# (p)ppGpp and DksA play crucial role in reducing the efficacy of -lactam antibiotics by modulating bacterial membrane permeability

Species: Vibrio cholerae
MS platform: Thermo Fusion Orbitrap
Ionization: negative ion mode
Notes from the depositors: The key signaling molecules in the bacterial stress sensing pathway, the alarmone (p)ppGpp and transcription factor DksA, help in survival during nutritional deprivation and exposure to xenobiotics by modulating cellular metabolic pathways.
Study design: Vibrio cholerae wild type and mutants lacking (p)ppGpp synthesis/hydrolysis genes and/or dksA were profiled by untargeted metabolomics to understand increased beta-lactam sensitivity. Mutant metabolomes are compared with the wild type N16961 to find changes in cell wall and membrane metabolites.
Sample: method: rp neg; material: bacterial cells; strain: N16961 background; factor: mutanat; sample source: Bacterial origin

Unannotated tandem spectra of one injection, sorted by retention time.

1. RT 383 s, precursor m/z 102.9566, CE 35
**tall, above 40% of base peak** 52.7492 / 65.2813 / 74.8331 / 79.2586 / 91.6259

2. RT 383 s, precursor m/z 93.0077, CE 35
**tall, above 40% of base peak** 62.1563 / 63.5854 / 64.3412 / 65.2635 / 69.3301 / 78.2101 / 85.9426 / 87.5689

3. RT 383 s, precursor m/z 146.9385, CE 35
**tall, above 40% of base peak** 61.9881

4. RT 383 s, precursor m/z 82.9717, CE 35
**tall, above 40% of base peak** 52.5842 / 60.4070 / 61.0731 / 61.4334 / 62.6529 / 64.2490 / 76.2695 / 77.6850 / 78.6927

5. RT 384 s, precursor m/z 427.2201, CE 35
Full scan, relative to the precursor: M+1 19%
**tall, above 40% of base peak** 135.0730 / 154.9276 / 312.1934 / 422.1327

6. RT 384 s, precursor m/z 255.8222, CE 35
**medium, 10-40%** 61.9895 / 76.0241 / 96.9893 / 119.9466 / 126.9317
**tall, above 40% of base peak** 61.9879 / 219.8452

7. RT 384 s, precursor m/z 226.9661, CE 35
**medium, 10-40%** 56.9800 / 84.8795 / 115.1511 / 128.0909 / 138.0956 / 139.8849 / 158.9782
**tall, above 40% of base peak** 92.9952 / 102.9883 / 126.0013 / 130.9834 / 142.9919 / 162.9982

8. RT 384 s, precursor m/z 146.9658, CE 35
**tall, above 40% of base peak** 61.9881

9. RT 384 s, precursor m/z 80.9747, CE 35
**tall, above 40% of base peak** 50.2413 / 50.9990 / 53.9561 / 56.3804 / 67.6986

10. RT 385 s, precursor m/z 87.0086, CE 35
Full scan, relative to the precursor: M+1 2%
**tall, above 40% of base peak** 73.6464 / 75.7284

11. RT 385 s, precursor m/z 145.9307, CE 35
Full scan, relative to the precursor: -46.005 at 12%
**medium, 10-40%** 53.9461 / 60.0882 / 62.0514 / 67.0085 / 88.8963 / 89.0714 / 111.1323 / 128.9086 / 133.9911
**tall, above 40% of base peak** 61.9879

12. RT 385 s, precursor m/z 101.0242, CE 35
**tall, above 40% of base peak** 51.5658 / 79.5414 / 95.3279

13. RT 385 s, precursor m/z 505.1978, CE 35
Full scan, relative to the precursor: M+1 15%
**medium, 10-40%** 146.0451 / 155.0820 / 209.1798 / 331.9816 / 398.8750
**tall, above 40% of base peak** 128.0347 / 164.9269 / 470.1600 / 487.1878 / 505.1981

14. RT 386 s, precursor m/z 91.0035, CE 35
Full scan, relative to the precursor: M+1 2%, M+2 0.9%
**tall, above 40% of base peak** 55.0579 / 64.9635 / 65.1460 / 69.0438 / 69.6668 / 80.1547 / 81.5894

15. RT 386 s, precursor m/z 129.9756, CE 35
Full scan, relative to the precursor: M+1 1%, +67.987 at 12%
**tall, above 40% of base peak** 61.9881

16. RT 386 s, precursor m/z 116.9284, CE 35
**short, below 10%** 110.9634
**medium, 10-40%** 73.0290
**tall, above 40% of base peak** 99.9254 / 116.9282

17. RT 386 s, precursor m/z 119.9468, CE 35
**short, below 10%** 56.2618 / 62.9439 / 80.3357 / 80.3635 / 82.1474 / 86.9642 / 105.1557 / 109.8271 / 111.3800
**tall, above 40% of base peak** 61.9881

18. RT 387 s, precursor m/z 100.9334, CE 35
**tall, above 40% of base peak** 52.0885 / 52.5356 / 56.0809 / 56.2968

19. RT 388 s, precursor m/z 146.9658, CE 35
**tall, above 40% of base peak** 61.9881

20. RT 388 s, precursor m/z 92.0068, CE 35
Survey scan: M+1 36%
**tall, above 40% of base peak** 51.8610 / 73.0033

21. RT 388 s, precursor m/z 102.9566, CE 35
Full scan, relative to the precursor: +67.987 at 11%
**tall, above 40% of base peak** 60.0827 / 67.0558 / 68.9257 / 77.0597 / 97.9723

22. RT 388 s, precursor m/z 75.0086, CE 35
**medium, 10-40%** 56.5823
**tall, above 40% of base peak** 75.0084

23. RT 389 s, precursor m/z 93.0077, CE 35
**tall, above 40% of base peak** 50.3322 / 55.3777 / 55.9177 / 57.1249 / 59.9086 / 65.2016 / 67.1663 / 68.2679

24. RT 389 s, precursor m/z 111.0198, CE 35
**tall, above 40% of base peak** 65.5622 / 67.6059 / 71.5732 / 72.3043 / 73.1236 / 79.8618 / 88.7442 / 94.2109 / 111.0194

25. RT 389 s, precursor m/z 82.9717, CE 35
**tall, above 40% of base peak** 50.0650 / 50.7438 / 58.6596 / 64.1648 / 77.1351 / 79.4812

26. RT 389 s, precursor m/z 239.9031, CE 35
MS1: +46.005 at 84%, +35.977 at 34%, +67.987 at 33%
**tall, above 40% of base peak** 69.0163 / 82.9342 / 95.0418 / 118.0674 / 134.9621 / 185.9159

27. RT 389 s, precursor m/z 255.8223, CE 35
**medium, 10-40%** 119.9465 / 210.0291
**tall, above 40% of base peak** 61.9881 / 219.8452

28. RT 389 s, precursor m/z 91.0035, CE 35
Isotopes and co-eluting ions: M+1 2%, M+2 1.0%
**tall, above 40% of base peak** 57.6927 / 74.3226

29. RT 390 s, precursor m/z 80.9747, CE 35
**tall, above 40% of base peak** 50.2806 / 51.9923 / 54.0092 / 58.8085 / 60.1297 / 60.2268 / 72.6727 / 73.6769 / 77.9376

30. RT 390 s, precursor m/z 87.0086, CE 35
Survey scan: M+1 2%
**tall, above 40% of base peak** 63.3616 / 64.6054 / 69.7787 / 74.3705 / 81.2535 / 83.9321 / 83.9470
